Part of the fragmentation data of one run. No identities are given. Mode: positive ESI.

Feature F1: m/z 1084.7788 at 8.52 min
101.0931: I = 6
107.9690: I = 8
115.1094: I = 8
174.1595: I = 7
263.1499: I = 7
1079.8142: I = 16
1080.8309: I = 16
1081.8199: I = 8
1082.2015: I = 7
1084.7792: I = 100

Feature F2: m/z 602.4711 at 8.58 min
141.1143: I = 100
155.0987: I = 55
214.1575: I = 53
227.1998: I = 57
255.2376: I = 49
311.3036: I = 47
385.2888: I = 55
517.2529: I = 49
600.4553: I = 61
600.7893: I = 51

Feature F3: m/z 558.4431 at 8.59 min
111.0817: I = 12
141.1135: I = 15
178.1122: I = 12
285.2798: I = 12
290.2376: I = 14
538.4655: I = 13
542.4265: I = 13
555.4319: I = 20
556.4253: I = 18
558.4423: I = 100

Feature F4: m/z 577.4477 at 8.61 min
115.0731: I = 15
117.0907: I = 16
231.1940: I = 16
270.2256: I = 12
299.2383: I = 12
568.9295: I = 80
569.4371: I = 21
569.9436: I = 13
571.9064: I = 24
577.4496: I = 100

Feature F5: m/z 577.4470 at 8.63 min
115.1121: I = 13
117.0918: I = 13
173.1524: I = 18
231.1946: I = 16
269.7199: I = 9
568.9316: I = 44
569.4355: I = 38
569.9410: I = 19
571.4114: I = 9
577.4470: I = 100

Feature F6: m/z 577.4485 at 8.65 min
115.1117: I = 11
173.1538: I = 12
231.1948: I = 6
269.7202: I = 7
568.9358: I = 34
569.4371: I = 18
569.9364: I = 9
571.4110: I = 7
571.9144: I = 7
577.4487: I = 100

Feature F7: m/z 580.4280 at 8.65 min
115.1120: I = 23
173.1534: I = 40
568.9346: I = 27
569.4358: I = 35
569.9387: I = 28
571.4115: I = 20
577.4489: I = 68
577.9487: I = 100
578.4515: I = 46
580.4263: I = 100

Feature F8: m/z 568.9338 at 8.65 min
115.1114: I = 44
117.0915: I = 27
173.1532: I = 100
175.1333: I = 32
231.1967: I = 53
251.1844: I = 31
269.7210: I = 50
272.1962: I = 27
298.7396: I = 36
568.9343: I = 98

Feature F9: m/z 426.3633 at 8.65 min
140.1505: I = 6
162.9102: I = 5
188.1088: I = 6
203.0343: I = 5
233.1280: I = 10
276.2686: I = 6
299.2728: I = 5
383.3791: I = 6
424.2910: I = 6
426.3629: I = 100

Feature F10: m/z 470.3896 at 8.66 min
120.9846: I = 31
145.0651: I = 31
177.0869: I = 28
183.2083: I = 27
189.1000: I = 62
247.8872: I = 27
277.1364: I = 27
452.4485: I = 30
468.3883: I = 28
470.3886: I = 100

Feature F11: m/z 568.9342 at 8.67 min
115.1119: I = 33
117.0912: I = 25
173.1540: I = 88
231.1976: I = 19
233.1762: I = 17
269.7194: I = 21
272.1971: I = 17
327.7596: I = 15
356.7800: I = 21
568.9335: I = 100

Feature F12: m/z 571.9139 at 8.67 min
115.1124: I = 48
173.1534: I = 100
175.1323: I = 46
231.1942: I = 70
233.1731: I = 54
269.7213: I = 67
568.9342: I = 81
569.4333: I = 64
569.9372: I = 60
571.9138: I = 44

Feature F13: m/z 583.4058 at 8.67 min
115.1132: I = 8
173.1540: I = 14
571.4121: I = 10
571.9142: I = 13
572.4149: I = 8
579.9214: I = 63
580.4266: I = 100
580.9255: I = 66
581.4293: I = 22
583.4052: I = 36

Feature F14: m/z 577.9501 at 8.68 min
115.1119: I = 15
173.1536: I = 26
269.7191: I = 9
298.7404: I = 9
568.9323: I = 50
569.4344: I = 38
569.9379: I = 15
571.4112: I = 13
571.9138: I = 12
577.9484: I = 100

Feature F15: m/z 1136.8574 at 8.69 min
115.0770: I = 4
116.1163: I = 4
117.0888: I = 8
173.1523: I = 10
302.7808: I = 4
345.8187: I = 4
651.3525: I = 4
964.4676: I = 4
1093.7849: I = 4
1136.8575: I = 100

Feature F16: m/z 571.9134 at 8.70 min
115.1117: I = 67
173.1542: I = 100
214.1560: I = 42
231.1966: I = 43
233.1754: I = 54
269.7162: I = 46
568.9334: I = 80
569.4367: I = 77
569.9373: I = 55
571.9179: I = 36

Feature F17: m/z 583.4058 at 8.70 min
117.0908: I = 9
173.1531: I = 15
214.1564: I = 9
571.4089: I = 11
571.9119: I = 20
579.9264: I = 65
580.4280: I = 100
580.9288: I = 79
581.4313: I = 39
583.4060: I = 61

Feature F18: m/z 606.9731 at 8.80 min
101.0971: I = 20
117.0905: I = 27
233.1753: I = 31
269.7132: I = 32
597.9514: I = 100
598.4520: I = 21
598.9591: I = 67
600.4299: I = 20
601.9253: I = 20
606.9690: I = 93

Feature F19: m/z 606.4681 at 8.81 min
115.1110: I = 12
117.0898: I = 7
173.1535: I = 10
298.7416: I = 8
299.2415: I = 7
597.9534: I = 23
598.4546: I = 15
598.9616: I = 8
600.9379: I = 9
606.4681: I = 100

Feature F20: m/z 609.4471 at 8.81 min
117.0923: I = 31
173.1537: I = 26
233.1753: I = 19
597.9509: I = 24
598.4533: I = 30
598.9627: I = 25
606.4672: I = 63
606.9689: I = 100
607.4694: I = 51
609.4456: I = 82

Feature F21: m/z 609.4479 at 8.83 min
115.1123: I = 16
173.1535: I = 38
423.3644: I = 23
597.9577: I = 26
598.4555: I = 32
600.4312: I = 18
606.4689: I = 73
606.9695: I = 79
607.4727: I = 68
609.4467: I = 100

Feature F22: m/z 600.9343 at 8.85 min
115.1127: I = 39
141.1137: I = 40
173.1537: I = 65
231.1950: I = 41
233.1780: I = 43
269.7169: I = 36
298.7363: I = 34
597.9561: I = 58
598.4590: I = 100
600.9392: I = 37

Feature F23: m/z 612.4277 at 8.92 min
173.1525: I = 11
214.1533: I = 8
231.1963: I = 9
243.1764: I = 7
601.4317: I = 10
608.9452: I = 81
609.4494: I = 100
609.9493: I = 79
610.4478: I = 23
612.4259: I = 53

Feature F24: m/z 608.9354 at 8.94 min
115.1114: I = 17
173.1541: I = 25
231.1949: I = 9
269.7197: I = 9
597.9543: I = 19
598.4554: I = 21
598.9576: I = 12
600.4332: I = 10
606.4678: I = 93
606.9696: I = 100

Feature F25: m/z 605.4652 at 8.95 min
115.1115: I = 43
117.0910: I = 22
173.1532: I = 50
231.1964: I = 45
327.7585: I = 19
597.9536: I = 80
598.4550: I = 100
598.9578: I = 46
599.4646: I = 16
600.4316: I = 35

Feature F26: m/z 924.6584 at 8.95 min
227.2011: I = 10
247.9337: I = 5
321.9279: I = 9
433.9394: I = 6
453.9491: I = 5
677.9794: I = 11
789.9886: I = 13
790.9897: I = 5
922.0108: I = 100
923.0105: I = 29

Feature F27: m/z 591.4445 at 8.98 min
115.1121: I = 9
173.1552: I = 13
175.1343: I = 8
231.1897: I = 12
328.2850: I = 8
349.2524: I = 8
394.8067: I = 8
569.4545: I = 8
587.7131: I = 8
591.4468: I = 100

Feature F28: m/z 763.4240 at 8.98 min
148.1246: I = 11
263.1918: I = 13
283.1159: I = 10
577.5097: I = 10
643.4697: I = 19
644.4915: I = 13
677.6949: I = 11
750.4257: I = 10
761.5701: I = 14
763.4261: I = 100

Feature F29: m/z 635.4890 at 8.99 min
115.1118: I = 15
173.1523: I = 18
283.2623: I = 15
311.2933: I = 13
375.6942: I = 11
626.9795: I = 19
627.4800: I = 21
629.4476: I = 9
633.4563: I = 10
635.4890: I = 100

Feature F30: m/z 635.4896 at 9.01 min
117.0919: I = 5
173.1525: I = 8
231.1929: I = 5
233.1757: I = 5
283.2622: I = 5
626.9716: I = 13
627.4779: I = 11
627.9764: I = 5
629.4552: I = 5
635.4894: I = 100

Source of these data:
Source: Homo sapiens
MS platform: maXis
Study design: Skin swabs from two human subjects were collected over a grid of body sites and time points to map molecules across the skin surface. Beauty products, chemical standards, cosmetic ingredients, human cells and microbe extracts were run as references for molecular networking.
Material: skin swab
Data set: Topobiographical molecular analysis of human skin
